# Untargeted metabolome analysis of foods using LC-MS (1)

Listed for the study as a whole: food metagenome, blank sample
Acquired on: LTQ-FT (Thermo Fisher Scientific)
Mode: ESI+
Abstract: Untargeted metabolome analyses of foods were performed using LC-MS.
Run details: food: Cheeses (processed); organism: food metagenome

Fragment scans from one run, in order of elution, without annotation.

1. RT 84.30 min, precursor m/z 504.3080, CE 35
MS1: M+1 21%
289.3464 6
363.3781 64
443.2922 11
461.4429 2
486.3111 100

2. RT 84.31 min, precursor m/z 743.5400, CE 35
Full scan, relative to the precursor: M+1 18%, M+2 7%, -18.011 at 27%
601.4684 25
602.6021 100

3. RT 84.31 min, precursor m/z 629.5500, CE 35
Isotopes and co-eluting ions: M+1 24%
327.2606 6
355.2845 61
356.3893 34
384.3888 31
455.5085 2
523.5309 53
524.6118 100
603.4833 2
611.6609 4

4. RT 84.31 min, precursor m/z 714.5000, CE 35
252.9875 2
350.4239 3
351.3817 3
364.8245 2
573.4691 100
695.6173 2
696.5028 3

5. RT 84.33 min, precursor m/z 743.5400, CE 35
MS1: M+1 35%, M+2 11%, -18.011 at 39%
600.8277 4
601.5580 24
602.6420 100

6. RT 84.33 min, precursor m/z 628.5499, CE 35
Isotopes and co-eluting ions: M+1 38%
327.2601 10
328.3482 7
355.3428 57
356.3436 72
383.3588 51
384.3535 45
457.3789 7
468.8904 8
523.9118 75
524.6213 100
552.0599 12
583.6473 9
611.2994 8
612.2665 4

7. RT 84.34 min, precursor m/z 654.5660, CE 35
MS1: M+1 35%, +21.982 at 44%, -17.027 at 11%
355.3316 40
356.3902 56
363.2144 4
382.2011 17
383.3831 7
384.3848 10
409.3853 24
410.4539 38
549.5261 24
550.4890 100
593.9545 5
628.6651 4
637.2692 10
638.4761 28

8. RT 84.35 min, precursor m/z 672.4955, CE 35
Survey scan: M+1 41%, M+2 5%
336.2596 100
337.3538 20
546.2949 3
612.6117 4
625.6243 3
636.0452 2
637.4625 3
654.5103 17
655.6340 9
662.9760 10

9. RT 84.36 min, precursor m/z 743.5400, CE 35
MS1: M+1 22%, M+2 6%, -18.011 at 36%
457.9172 2
578.3104 3
600.7795 3
601.9742 47
602.6390 100
697.1028 3

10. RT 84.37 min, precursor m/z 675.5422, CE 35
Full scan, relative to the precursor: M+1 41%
356.0236 20
376.2997 43
490.8971 36
535.6359 32
615.2632 100
630.0219 21
655.3144 11
657.3878 8
658.5544 56
659.5911 45

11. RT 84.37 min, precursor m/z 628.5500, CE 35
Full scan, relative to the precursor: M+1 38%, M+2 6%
227.9652 4
327.4054 19
328.3594 3
355.3582 93
356.3487 82
383.3315 50
440.3998 2
476.7145 2
523.5595 90
524.4326 100
589.6752 6
592.7609 4

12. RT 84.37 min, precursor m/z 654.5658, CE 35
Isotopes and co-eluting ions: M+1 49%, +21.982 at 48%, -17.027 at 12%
355.3644 49
364.3958 3
381.4531 16
383.3620 12
384.3702 8
409.4212 27
410.4429 30
438.2039 7
522.5764 6
549.5980 19
550.6254 100
601.7088 4
637.7431 6
638.6186 24

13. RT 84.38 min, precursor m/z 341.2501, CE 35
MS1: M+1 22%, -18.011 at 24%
135.0163 2
149.0826 3
217.1808 3
231.0957 5
245.1151 2
247.1834 5
323.2258 100

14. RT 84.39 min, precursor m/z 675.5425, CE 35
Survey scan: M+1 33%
181.7911 13
263.1667 12
406.2983 17
479.2483 13
535.4970 96
563.3784 15
587.5950 35
599.3297 15
612.7742 19
646.8240 27
649.1100 15
657.4193 100
658.5897 74
659.5152 21

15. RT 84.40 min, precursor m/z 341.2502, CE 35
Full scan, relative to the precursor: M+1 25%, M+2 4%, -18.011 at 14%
135.1555 4
149.0651 2
217.1044 5
231.2011 5
245.2462 2
247.2450 7
305.3121 4
323.3973 100

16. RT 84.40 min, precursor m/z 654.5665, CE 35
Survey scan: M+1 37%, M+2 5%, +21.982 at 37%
355.3364 100
356.3961 61
382.4241 12
383.3884 13
384.4523 15
408.8298 7
409.4903 34
410.5033 38
521.5031 4
522.6651 3
549.5928 49
550.5818 97
637.3951 10
638.5135 25

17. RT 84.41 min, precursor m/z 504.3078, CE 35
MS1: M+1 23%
215.0341 3
271.2185 2
272.2659 3
363.3007 17
364.3698 52
408.8424 3
443.2846 4
444.1868 15
461.2741 3
462.5361 5
486.3521 23
487.3310 100
488.5850 2

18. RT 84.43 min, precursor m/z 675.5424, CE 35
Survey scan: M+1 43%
336.0701 6
371.0895 7
395.2790 9
452.3687 12
524.3309 6
535.4112 100
587.7115 8
589.5482 5
598.5055 10
630.5447 4
640.3903 16
657.5092 14
658.5273 27
659.3874 30

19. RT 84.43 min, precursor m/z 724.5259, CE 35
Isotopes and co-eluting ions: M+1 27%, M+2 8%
292.3493 8
361.9555 8
363.7398 10
364.4094 21
365.2867 3
390.4657 100
481.0791 4
549.2156 7
585.7590 3
659.0695 8
671.8205 8
707.9505 3
708.5898 18
709.4055 4

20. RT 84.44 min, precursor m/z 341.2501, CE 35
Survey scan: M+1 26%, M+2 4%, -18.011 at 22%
121.0653 3
135.0891 2
156.9960 3
231.1541 7
245.0956 2
247.2184 11
305.3096 7
313.1736 2
323.3803 100

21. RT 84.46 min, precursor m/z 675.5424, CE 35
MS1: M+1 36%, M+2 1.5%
334.0986 8
337.3174 5
374.4450 8
427.0496 7
467.2945 4
494.9567 5
523.5715 15
563.0703 4
569.6148 7
576.0550 8
606.3391 6
615.6398 14
639.5732 10
657.5443 100

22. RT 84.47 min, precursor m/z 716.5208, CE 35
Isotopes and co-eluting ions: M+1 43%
575.4203 100
576.2849 3
649.8027 3
657.6520 4
699.1187 5
709.9118 3

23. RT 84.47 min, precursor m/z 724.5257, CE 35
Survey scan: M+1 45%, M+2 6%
361.3206 17
364.3859 100
388.3985 2
390.3373 3
583.5322 5
680.5532 2
705.8275 4
706.6608 13

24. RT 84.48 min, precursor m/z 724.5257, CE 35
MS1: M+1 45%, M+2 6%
326.9012 4
337.4006 31
361.2430 4
362.2039 4
364.3726 23
365.4212 16
388.4534 9
390.3745 100
549.7747 5
585.6271 10
660.5751 3
707.5980 6
708.5295 16

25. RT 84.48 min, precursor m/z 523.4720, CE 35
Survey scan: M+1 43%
210.9367 80
221.0403 90
239.1137 49
284.2543 43
313.1389 27
335.3737 50
376.3597 41
416.3204 19
429.2709 18
459.3617 19
465.3250 86
487.4108 60
492.2662 22
505.3156 100

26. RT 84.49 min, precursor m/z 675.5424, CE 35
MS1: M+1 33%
336.2924 7
338.3057 3
421.2716 4
502.4869 5
523.2205 6
564.6232 5
587.6778 12
590.1544 15
598.6901 7
607.9534 7
615.8240 10
626.3516 5
633.5618 4
657.5659 100

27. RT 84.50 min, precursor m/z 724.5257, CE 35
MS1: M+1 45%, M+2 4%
361.3225 13
364.3765 100
550.4063 2
655.5038 3
705.7192 6
706.6274 10

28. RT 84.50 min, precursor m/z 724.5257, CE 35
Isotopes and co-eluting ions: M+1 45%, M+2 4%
337.3653 17
361.2864 6
362.4026 4
364.4031 25
365.3507 20
388.2998 7
390.3555 100
463.4677 5
549.4969 5
585.3721 11
661.7846 3
707.6380 3
708.5882 13
709.4870 3

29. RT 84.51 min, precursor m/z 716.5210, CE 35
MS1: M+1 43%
574.5560 17
575.5483 100
699.0899 8

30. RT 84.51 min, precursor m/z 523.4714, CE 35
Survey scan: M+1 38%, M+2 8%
165.0563 38
210.9323 75
226.0578 27
239.2145 55
310.7982 50
343.1552 100
394.7776 35
435.2985 42
435.9216 35
449.3910 62
487.2840 20
489.1164 62
504.5849 69
505.4895 67

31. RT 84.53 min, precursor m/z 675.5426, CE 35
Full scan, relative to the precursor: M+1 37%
213.1234 8
263.7972 5
311.2513 7
325.6508 15
339.2011 8
353.3356 5
382.1235 10
447.4174 6
483.5466 9
523.4012 18
580.5308 4
615.6345 19
629.0207 8
657.5822 100

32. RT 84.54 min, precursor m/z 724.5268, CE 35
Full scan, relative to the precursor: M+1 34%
203.2235 3
266.3024 4
361.3725 9
364.3641 100
599.4290 4
610.5770 4
632.8231 2
706.3561 25

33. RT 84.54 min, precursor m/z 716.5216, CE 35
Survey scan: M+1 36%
429.3010 3
575.0527 41
575.6762 100
683.3769 4
697.1551 3
699.4189 2

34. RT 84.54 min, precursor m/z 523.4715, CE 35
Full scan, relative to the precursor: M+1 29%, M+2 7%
170.9281 21
209.1684 43
211.1345 97
238.9615 68
317.0738 40
338.2905 33
356.3316 21
381.4425 19
435.4794 32
455.4717 25
460.1844 19
479.4287 24
505.3318 100
506.2181 25

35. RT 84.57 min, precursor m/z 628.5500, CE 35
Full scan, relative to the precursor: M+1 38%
327.3523 5
355.3176 85
383.4387 52
425.8909 2
523.5137 100

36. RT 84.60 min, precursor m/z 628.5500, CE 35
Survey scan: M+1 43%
210.9533 2
327.2167 8
355.2610 74
383.4108 39
411.4542 4
429.0477 3
487.4398 2
523.4471 100
610.9518 8

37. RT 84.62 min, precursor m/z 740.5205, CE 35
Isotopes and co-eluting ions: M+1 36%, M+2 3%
599.5168 100

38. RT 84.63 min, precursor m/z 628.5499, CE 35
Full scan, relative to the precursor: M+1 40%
355.2909 79
383.3284 49
411.3072 3
462.4680 2
523.5586 100
611.4160 4

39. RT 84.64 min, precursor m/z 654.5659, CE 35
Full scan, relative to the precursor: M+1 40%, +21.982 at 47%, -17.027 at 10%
355.3719 64
381.3257 19
383.3370 20
409.3588 38
521.6754 6
549.4907 100
636.5386 3
637.5834 18

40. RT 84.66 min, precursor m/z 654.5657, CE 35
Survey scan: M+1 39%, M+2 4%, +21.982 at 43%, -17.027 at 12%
355.3582 90
383.4053 15
409.4660 45
411.4634 2
521.3126 3
521.9183 3
549.4951 100
636.5665 6
637.5810 13

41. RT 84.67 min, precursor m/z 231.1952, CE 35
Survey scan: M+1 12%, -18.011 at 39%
71.9118 20
132.0394 8
144.9912 2
183.0001 4
185.1768 17
186.0849 3
187.0633 2
213.1538 100

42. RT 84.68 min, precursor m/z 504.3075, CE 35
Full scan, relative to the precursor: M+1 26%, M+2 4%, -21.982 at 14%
363.4037 47
443.2477 16
447.0748 3
486.2314 100
487.4601 4

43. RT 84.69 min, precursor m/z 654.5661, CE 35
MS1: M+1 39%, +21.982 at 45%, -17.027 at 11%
355.3376 71
381.2518 20
383.4438 12
409.4286 34
521.3164 5
549.4670 100
577.7542 3
637.1632 22

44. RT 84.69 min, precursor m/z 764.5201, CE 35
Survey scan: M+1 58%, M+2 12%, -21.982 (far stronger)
244.1145 2
341.3911 4
616.4954 2
625.5605 100
700.4061 2
706.8043 2
707.5034 3

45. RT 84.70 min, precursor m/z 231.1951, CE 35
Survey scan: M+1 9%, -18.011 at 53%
71.9771 15
107.0577 3
124.8324 2
132.1248 10
136.9487 3
184.9855 12
189.9008 3
213.0725 100
214.1857 8

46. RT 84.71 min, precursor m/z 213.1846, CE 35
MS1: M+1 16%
163.1301 23
181.0621 100

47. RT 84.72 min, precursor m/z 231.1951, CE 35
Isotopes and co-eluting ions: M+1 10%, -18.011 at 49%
72.0369 8
86.0789 4
185.1622 5
187.0208 3
213.1149 100

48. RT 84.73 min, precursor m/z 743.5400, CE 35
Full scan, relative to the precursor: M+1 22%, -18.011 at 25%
601.4385 17
602.5110 100

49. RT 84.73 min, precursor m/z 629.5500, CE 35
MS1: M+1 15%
327.1140 7
328.2031 5
341.2892 3
355.2844 78
356.3932 41
383.3611 48
384.3970 35
476.0547 3
523.4738 66
524.4726 100
550.4669 2
586.4111 2
611.2511 6
612.2337 5

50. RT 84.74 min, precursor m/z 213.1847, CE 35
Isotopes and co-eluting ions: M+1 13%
163.1349 30
181.1235 100
195.0738 3

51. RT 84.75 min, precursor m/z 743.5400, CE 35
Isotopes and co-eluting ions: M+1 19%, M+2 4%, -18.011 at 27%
601.8589 40
602.5691 100

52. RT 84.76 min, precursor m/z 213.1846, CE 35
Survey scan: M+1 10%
163.1340 24
181.0509 100

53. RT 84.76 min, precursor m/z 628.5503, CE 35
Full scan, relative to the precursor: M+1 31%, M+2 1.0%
249.3010 2
327.6635 10
355.3754 49
356.3381 41
383.3870 41
384.3909 46
412.7803 7
475.5326 4
496.5406 6
523.5662 26
524.5373 100
611.4586 7
612.5016 3

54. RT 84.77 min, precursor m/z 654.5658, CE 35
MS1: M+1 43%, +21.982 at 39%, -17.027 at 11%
355.3381 80
356.2786 47
381.3628 14
382.1917 7
383.3729 20
384.3568 12
409.4093 40
410.4781 33
507.1143 4
523.6168 4
549.4978 32
550.6285 100
637.4639 10
638.6027 17

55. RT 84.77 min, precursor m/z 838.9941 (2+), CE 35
518.6549 33
546.5353 26
556.0323 20
702.4440 12
768.1465 46
776.9349 11
795.5219 26
820.5438 13
1393.3683 16
1577.1305 100
1620.2987 11
1643.8275 14
1648.4169 10

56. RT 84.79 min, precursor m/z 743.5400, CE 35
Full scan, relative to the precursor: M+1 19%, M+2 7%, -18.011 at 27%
537.1876 2
601.6231 14
602.5818 100
682.9950 2

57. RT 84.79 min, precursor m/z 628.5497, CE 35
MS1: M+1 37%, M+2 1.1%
327.3008 9
355.3248 82
356.3627 58
383.3462 62
384.4014 39
385.3413 2
411.4986 3
523.5305 73
524.5878 100
533.4109 2
611.3050 6
621.4319 4

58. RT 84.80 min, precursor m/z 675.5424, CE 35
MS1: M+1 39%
658.4374 100

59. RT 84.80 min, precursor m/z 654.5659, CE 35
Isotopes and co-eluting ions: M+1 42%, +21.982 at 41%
247.2318 4
353.1079 5
355.2340 36
356.3926 27
384.2070 4
409.3690 17
410.3626 19
549.6395 21
550.5976 100
551.2953 4
611.6037 5
618.1486 3
637.9329 6
638.5743 17

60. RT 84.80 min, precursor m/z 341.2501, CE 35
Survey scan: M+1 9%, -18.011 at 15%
120.9801 3
135.0918 4
173.1025 2
223.2650 2
231.1862 3
245.2430 2
247.2558 10
305.2389 4
323.2907 100
